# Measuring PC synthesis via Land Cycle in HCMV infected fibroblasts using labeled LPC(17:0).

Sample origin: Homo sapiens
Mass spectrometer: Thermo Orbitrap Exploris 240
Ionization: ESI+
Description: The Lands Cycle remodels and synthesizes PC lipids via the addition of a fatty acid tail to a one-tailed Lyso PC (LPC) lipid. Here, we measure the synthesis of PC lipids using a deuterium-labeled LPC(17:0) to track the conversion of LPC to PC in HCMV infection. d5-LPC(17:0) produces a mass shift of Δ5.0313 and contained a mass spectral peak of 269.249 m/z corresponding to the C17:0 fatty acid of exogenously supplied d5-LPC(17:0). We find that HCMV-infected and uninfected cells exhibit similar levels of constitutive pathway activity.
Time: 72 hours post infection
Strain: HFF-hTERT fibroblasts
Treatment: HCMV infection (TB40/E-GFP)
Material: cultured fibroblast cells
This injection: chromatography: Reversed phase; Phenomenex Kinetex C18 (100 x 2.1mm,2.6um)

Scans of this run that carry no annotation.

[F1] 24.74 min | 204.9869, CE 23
```text
61.059   9
88.978   16
100.113   11
176.992   11
204.987   100
```

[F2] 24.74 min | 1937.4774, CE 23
```text
270.758   90
309.854   79
392.632   100
635.027   87
738.696   85
1496.177   89
```

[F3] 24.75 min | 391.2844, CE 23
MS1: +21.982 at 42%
```text
52.939   83
70.967   80
118.076   72
161.974   75
218.081   100
218.279   73
307.990   76
```

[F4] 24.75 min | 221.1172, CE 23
```text
90.977   42
140.096   6
142.957   6
169.843   7
202.066   13
221.117   100
```

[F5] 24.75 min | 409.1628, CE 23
```text
55.943   27
124.906   33
132.888   39
178.116   31
241.859   34
318.791   38
409.162   100
```

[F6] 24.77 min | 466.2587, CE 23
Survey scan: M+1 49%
```text
55.057   91
98.966   100
187.096   81
```

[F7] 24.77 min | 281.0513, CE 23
```text
63.987   83
144.046   78
167.083   96
208.240   84
281.050   100
```

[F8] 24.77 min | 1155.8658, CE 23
```text
135.926   78
137.108   100
367.238   87
755.083   87
```

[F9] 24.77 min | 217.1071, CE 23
```text
62.011   24
64.918   23
72.960   23
155.070   50
217.106   100
```

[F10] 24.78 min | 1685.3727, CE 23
```text
173.204   79
209.884   92
226.641   83
231.264   96
231.361   82
231.696   72
240.457   73
475.805   96
772.066   82
1177.730   81
1300.561   92
1362.301   89
1491.381   100
1503.020   97
```

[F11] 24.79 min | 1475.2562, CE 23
```text
209.768   82
239.084   80
251.772   81
415.168   81
672.186   86
784.918   98
821.113   88
959.843   84
1080.453   100
1097.081   89
```

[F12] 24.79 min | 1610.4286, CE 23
```text
163.545   77
221.430   80
303.835   100
387.702   83
393.768   87
420.615   90
608.839   92
1164.493   82
1220.573   85
```

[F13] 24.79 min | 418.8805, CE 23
```text
90.107   47
129.125   55
204.989   54
350.892   100
```

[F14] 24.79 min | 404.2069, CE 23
```text
55.461   96
56.716   89
61.373   82
62.446   88
63.520   89
64.649   91
68.295   100
80.139   81
80.362   70
125.302   90
143.440   86
182.640   74
228.963   83
262.834   93
333.975   84
377.635   97
```

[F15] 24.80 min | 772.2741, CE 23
```text
80.948   100
88.979   60
90.977   63
117.994   56
232.820   63
427.189   51
```

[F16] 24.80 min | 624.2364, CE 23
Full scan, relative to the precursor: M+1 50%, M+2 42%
```text
65.926   63
67.991   63
102.015   64
197.034   66
239.095   100
289.701   58
408.385   59
553.196   64
561.802   64
561.877   60
```

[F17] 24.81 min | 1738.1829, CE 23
```text
184.655   79
190.383   91
293.277   84
301.263   93
363.203   88
511.179   90
589.534   77
1134.701   100
1390.841   90
```

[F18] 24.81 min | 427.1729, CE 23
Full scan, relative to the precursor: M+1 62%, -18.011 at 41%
```text
69.962   13
149.177   13
316.079   12
427.172   100
```

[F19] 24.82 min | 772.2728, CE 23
```text
90.977   52
202.066   100
359.129   49
384.382   50
394.048   49
453.292   61
573.861   56
```

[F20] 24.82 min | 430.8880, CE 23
```text
51.202   40
53.891   35
58.282   32
61.544   38
64.229   36
71.297   35
77.214   42
86.492   40
144.097   35
160.362   36
161.965   34
361.026   100
```

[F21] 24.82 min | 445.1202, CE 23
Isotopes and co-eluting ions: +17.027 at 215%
```text
58.956   63
119.936   67
265.711   61
321.130   77
348.108   60
359.027   100
```

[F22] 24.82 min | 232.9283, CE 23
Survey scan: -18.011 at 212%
```text
56.998   93
113.969   95
176.125   100
198.912   98
```

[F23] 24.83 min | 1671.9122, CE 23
```text
227.103   100
300.371   100
```

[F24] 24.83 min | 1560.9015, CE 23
```text
183.670   56
188.355   70
202.089   100
238.532   67
334.693   57
1007.571   71
1445.084   80
```

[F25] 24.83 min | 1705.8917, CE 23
```text
160.493   79
171.829   68
173.472   66
176.873   79
252.435   78
661.436   78
1438.656   74
1566.453   100
```

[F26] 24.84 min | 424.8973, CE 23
```text
84.038   59
131.034   65
190.857   52
202.066   100
275.209   57
```

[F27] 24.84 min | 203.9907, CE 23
```text
114.950   13
195.855   11
203.991   100
```

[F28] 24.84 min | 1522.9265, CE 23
```text
162.800   90
200.796   100
337.381   99
339.415   79
367.936   76
383.014   97
515.078   92
584.445   88
687.899   95
```

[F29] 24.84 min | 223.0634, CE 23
```text
72.078   13
77.084   12
103.929   14
123.137   13
210.785   13
223.064   100
```

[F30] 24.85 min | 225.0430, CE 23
```text
56.055   35
68.908   38
73.025   45
90.969   38
147.158   36
190.081   34
225.043   100
```

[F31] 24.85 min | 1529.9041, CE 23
```text
176.635   77
255.122   68
487.268   100
665.405   81
981.574   76
1131.168   89
1405.404   85
```

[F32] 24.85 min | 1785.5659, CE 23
```text
202.066   100
440.879   70
524.938   70
583.540   65
600.927   66
698.176   71
816.378   72
850.016   80
1127.483   79
```

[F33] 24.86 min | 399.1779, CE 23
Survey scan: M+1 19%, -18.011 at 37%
```text
52.051   3
82.975   2
164.069   3
203.085   11
242.297   3
244.788   3
347.931   3
371.314   3
399.178   100
```

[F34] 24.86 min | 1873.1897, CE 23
```text
180.850   84
234.214   96
242.029   80
262.395   81
263.575   84
277.651   86
399.247   83
1046.192   100
```

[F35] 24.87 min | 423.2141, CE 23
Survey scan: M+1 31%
```text
156.024   9
229.023   8
304.908   8
423.214   100
```

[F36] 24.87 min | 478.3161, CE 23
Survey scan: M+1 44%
```text
56.249   74
59.712   90
60.677   75
63.572   84
67.409   89
80.160   78
82.972   81
90.141   86
101.530   82
113.240   100
143.817   83
360.197   86
463.608   77
```

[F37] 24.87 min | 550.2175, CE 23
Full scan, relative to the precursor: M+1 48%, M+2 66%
```text
61.093   79
62.424   91
63.341   79
63.638   87
70.823   89
92.503   85
104.373   100
115.047   93
115.618   85
118.391   89
177.656   79
208.370   88
309.439   84
352.629   99
384.780   85
```

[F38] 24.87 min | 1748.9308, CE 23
```text
160.548   85
208.071   91
209.439   93
216.985   82
223.342   88
231.688   82
232.771   86
262.208   79
327.194   79
354.921   90
796.418   84
1066.807   85
1109.689   100
1660.601   84
```

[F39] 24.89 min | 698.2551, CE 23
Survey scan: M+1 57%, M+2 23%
```text
140.087   67
186.974   60
221.084   82
239.097   100
294.776   66
295.103   78
346.957   68
509.476   62
```

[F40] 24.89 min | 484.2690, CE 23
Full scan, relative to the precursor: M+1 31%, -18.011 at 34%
```text
53.074   36
83.896   37
159.911   38
178.813   36
241.826   42
244.848   37
361.205   41
484.274   100
```
